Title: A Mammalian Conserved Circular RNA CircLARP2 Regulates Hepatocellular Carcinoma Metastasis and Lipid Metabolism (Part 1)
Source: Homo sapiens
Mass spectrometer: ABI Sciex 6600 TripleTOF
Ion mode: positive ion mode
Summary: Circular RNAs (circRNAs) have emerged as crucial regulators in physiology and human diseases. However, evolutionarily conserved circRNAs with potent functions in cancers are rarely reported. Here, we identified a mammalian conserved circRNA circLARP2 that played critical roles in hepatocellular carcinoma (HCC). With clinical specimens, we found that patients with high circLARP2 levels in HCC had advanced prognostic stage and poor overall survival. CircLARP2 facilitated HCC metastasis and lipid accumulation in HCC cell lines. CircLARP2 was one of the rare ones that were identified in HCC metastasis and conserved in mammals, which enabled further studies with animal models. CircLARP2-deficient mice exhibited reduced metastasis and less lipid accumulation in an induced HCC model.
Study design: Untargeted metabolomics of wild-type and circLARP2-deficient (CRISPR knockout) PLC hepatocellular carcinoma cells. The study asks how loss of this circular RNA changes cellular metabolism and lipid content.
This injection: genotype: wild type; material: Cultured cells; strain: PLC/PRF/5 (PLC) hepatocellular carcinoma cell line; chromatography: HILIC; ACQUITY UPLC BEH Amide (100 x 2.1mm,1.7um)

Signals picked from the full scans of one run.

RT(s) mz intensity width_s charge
1068 870.7981 2.7e6 4 -
1068 578.5583 2.5e6 13 -
1068 950.8515 1.5e6 8 -
1068 207.2104 3.8e6 6 -
1068 241.1945 3.2e6 8 -
1068 951.7762 3.0e6 3 -
1068 367.3351 2.8e6 11 -
1069 217.1948 1.6e7 6 1
1069 313.2882 1.3e7 6 -
1069 1302.2067 1.3e7 5 1
1069 245.2260 1.1e7 5 1
1069 205.1948 8.7e6 6 -
1069 327.3039 5.1e6 7 -
1069 1014.9404 3.7e6 9 -
1069 301.2885 3.5e6 12 -
1069 249.2572 2.6e6 4 -
1069 386.3780 2.2e6 4 -
1070 247.2416 2.2e7 6 1
1070 201.1634 2.0e7 6 -
1070 203.1791 1.9e7 6 1
1070 233.2259 1.9e7 5 1
1070 219.2103 1.7e7 6 -
1070 261.2572 1.1e7 5 -
1070 299.2728 7.5e6 6 -
1070 285.2571 7.1e6 5 -
1070 1276.1915 6.8e6 4 1
1070 271.2416 6.1e6 6 -
1070 221.2260 5.7e6 6 -
1070 696.6621 5.5e6 7 -
1070 255.2102 5.5e6 6 -
1070 235.2417 5.5e6 8 -
1070 737.6943 5.0e6 6 1
1070 231.2103 4.4e6 8 -
1070 217.8310 2.6e6 19 -
1070 1298.1719 2.4e6 9 -
1071 575.5389 1.4e7 7 1
1071 642.6175 9.3e6 5 -
1071 1345.2505 8.7e6 7 1
1071 643.6205 6.7e6 5 -
1071 831.7791 3.3e6 7 -
